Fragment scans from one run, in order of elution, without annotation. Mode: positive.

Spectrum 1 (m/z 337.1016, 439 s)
++++, 50-100% at m/z 337.103.
+++, 20-50% at m/z 177.044.
++, 5-20% at m/z 201.159,281.168,285.164,286.165,287.905,294.912,300.914,314.188,315.109,323.691,328.190,332.869.

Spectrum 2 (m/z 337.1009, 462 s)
++++, 50-100% at m/z 337.101.
++, 5-20% at m/z 79.055,222.034,230.737,307.932,308.913,311.893,313.166,315.196,316.918,324.155,326.957,335.124,335.254.

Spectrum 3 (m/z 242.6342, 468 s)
++++, 50-100% at m/z 136.932,154.940,172.951,190.963.
+++, 20-50% at m/z 177.953,236.994.
++, 5-20% at m/z 88.017,118.919,145.061,189.050,195.970,202.960,208.969,213.970.

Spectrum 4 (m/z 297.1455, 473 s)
++++, 50-100% at m/z 241.085.
+++, 20-50% at m/z 223.078,242.084.
++, 5-20% at m/z 98.968,137.000,141.125,175.037,181.151,187.037,201.948,215.904,231.055,233.902,251.911.

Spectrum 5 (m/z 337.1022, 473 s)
++++, 50-100% at m/z 337.105.
++, 5-20% at m/z 207.098,231.082,256.852,278.912,283.898,294.920,295.174,308.881,309.154,313.247,330.907,334.884,335.182.

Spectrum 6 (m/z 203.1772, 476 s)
++++, 50-100% at m/z 203.177.
++, 5-20% at m/z 87.030,95.092,114.962,119.084,119.133,121.098,133.102,155.048,161.123,176.008,179.045,191.053,191.068.

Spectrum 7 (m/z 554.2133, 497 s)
++++, 50-100% at m/z 554.217.
++, 5-20% at m/z 310.104,338.100.
+, 0-5% at m/z 153.935,255.044,284.054,298.063,308.049,310.064,339.104,342.861,446.896,468.142,536.207.

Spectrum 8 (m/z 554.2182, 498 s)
++++, 50-100% at m/z 554.217.
++, 5-20% at m/z 310.104,338.101.
+, 0-5% at m/z 238.181,268.092,306.117,311.108,339.097,428.341,462.051,481.810,506.153,507.152,537.204.

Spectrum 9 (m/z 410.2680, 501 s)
++++, 50-100% at m/z 180.062,410.265.
+++, 20-50% at m/z 370.886.
++, 5-20% at m/z 164.067,182.088,215.070,236.129,248.122,298.871,309.864,356.805,366.871,367.150,368.878.

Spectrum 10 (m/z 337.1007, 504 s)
++++, 50-100% at m/z 107.086,117.994,251.901,269.922,296.897,297.110,300.079,302.906,309.897,314.928,330.386,331.224,334.868,335.210.

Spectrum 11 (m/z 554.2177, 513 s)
++++, 50-100% at m/z 554.216.
+++, 20-50% at m/z 310.107,338.101.
++, 5-20% at m/z 339.106.
+, 0-5% at m/z 254.041,258.076,268.056,280.059,286.074,311.111,324.089,338.068,340.107,535.217.

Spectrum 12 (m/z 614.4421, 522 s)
++++, 50-100% at m/z 614.441.
+, 0-5% at m/z 119.084,144.025,147.111,183.119,187.148,241.136,269.943,299.203,363.264,500.062,532.293,537.393,558.492.

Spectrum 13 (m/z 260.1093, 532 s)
++++, 50-100% at m/z 227.070,229.047.
+++, 20-50% at m/z 189.053,200.944,205.046,217.048,231.065,243.067,244.070,245.932,249.102,253.947,254.960,258.093.

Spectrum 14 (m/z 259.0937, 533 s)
++++, 50-100% at m/z 259.093.
+++, 20-50% at m/z 229.048,252.948.
++, 5-20% at m/z 174.028,189.053,202.022,205.045,212.964,216.925,226.075,234.944,242.087,243.141,249.100.

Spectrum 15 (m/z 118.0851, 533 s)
++++, 50-100% at m/z 118.084.
+, 0-5% at m/z 76.927.

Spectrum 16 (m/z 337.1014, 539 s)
++++, 50-100% at m/z 337.104.
+++, 20-50% at m/z 290.893.
++, 5-20% at m/z 74.941,157.840,221.915,233.900,247.257,257.111,279.241,283.909,291.129,310.903,312.928,317.194.

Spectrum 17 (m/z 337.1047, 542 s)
++++, 50-100% at m/z 337.103.
++, 5-20% at m/z 124.085,127.032,218.076,279.888,286.919,303.979,304.911,314.359,314.929,317.158,323.385,335.007,335.152.

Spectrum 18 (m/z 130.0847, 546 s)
++++, 50-100% at m/z 130.085.
++, 5-20% at m/z 84.080,100.014,103.015,111.017,111.090,119.002,119.956,120.021,121.963,124.978,126.999.

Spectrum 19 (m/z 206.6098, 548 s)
++++, 50-100% at m/z 204.109.
+++, 20-50% at m/z 84.958,195.100.
++, 5-20% at m/z 83.054,83.084,125.985,128.985,129.063,133.106,140.086,146.993,148.083,153.022,166.116.

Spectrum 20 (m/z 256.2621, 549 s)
++++, 50-100% at m/z 256.265.
++, 5-20% at m/z 125.021,158.156,158.933,174.033,189.050,198.919,205.049,227.071,229.047,229.082,243.069,250.939,252.947.

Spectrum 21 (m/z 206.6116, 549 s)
++++, 50-100% at m/z 204.107.
+++, 20-50% at m/z 145.097,195.105.
++, 5-20% at m/z 128.076,128.988,143.986,145.074,146.995,159.098,162.000,164.125,193.938,201.031,205.017.

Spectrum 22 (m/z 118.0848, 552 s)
++++, 50-100% at m/z 118.084.
+, 0-5% at m/z 114.938.

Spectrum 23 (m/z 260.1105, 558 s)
++++, 50-100% at m/z 203.068,212.070,229.047.
+++, 20-50% at m/z 140.028,199.094,205.048,213.053,217.047,227.068.
++, 5-20% at m/z 85.100,161.067,204.024,234.065,250.040.

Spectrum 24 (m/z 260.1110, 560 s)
++++, 50-100% at m/z 227.062,229.045.
+++, 20-50% at m/z 161.055,169.050,189.050,202.035,203.067,212.061,213.085,214.065,217.045,231.058,241.045,244.077.

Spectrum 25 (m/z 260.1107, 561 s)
++++, 50-100% at m/z 227.068,229.050.
+++, 20-50% at m/z 116.057,175.041,187.040,189.055,194.051,205.054,216.979,217.047,217.931,224.076,241.074,255.066.

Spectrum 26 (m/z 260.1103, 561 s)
++++, 50-100% at m/z 227.070,229.048.
+++, 20-50% at m/z 128.063,163.964,189.057,199.114,199.188,203.071,212.070,212.909,217.053,224.071,226.046,244.067.

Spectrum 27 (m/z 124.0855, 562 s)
++++, 50-100% at m/z 124.086.
++, 5-20% at m/z 84.947,102.970,107.059.

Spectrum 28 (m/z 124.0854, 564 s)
++++, 50-100% at m/z 124.086.
++, 5-20% at m/z 91.024,109.030,114.019.
+, 0-5% at m/z 83.061,99.943.

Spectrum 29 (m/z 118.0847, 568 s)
++++, 50-100% at m/z 118.084.
+, 0-5% at m/z 97.903.

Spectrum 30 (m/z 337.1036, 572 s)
++++, 50-100% at m/z 337.103.
++, 5-20% at m/z 95.086,99.987,229.079,248.995,256.878,270.905,284.084,292.898,296.078,299.043,312.918,326.693,328.902.

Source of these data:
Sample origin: Citrus sinensis
MS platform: maXis 4G
Preparation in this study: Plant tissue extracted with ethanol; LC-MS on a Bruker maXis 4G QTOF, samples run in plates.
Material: Leaf
Hlb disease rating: 3
Genotype: rootstock: Cleopatra Mandarin
Strain: Temple
Data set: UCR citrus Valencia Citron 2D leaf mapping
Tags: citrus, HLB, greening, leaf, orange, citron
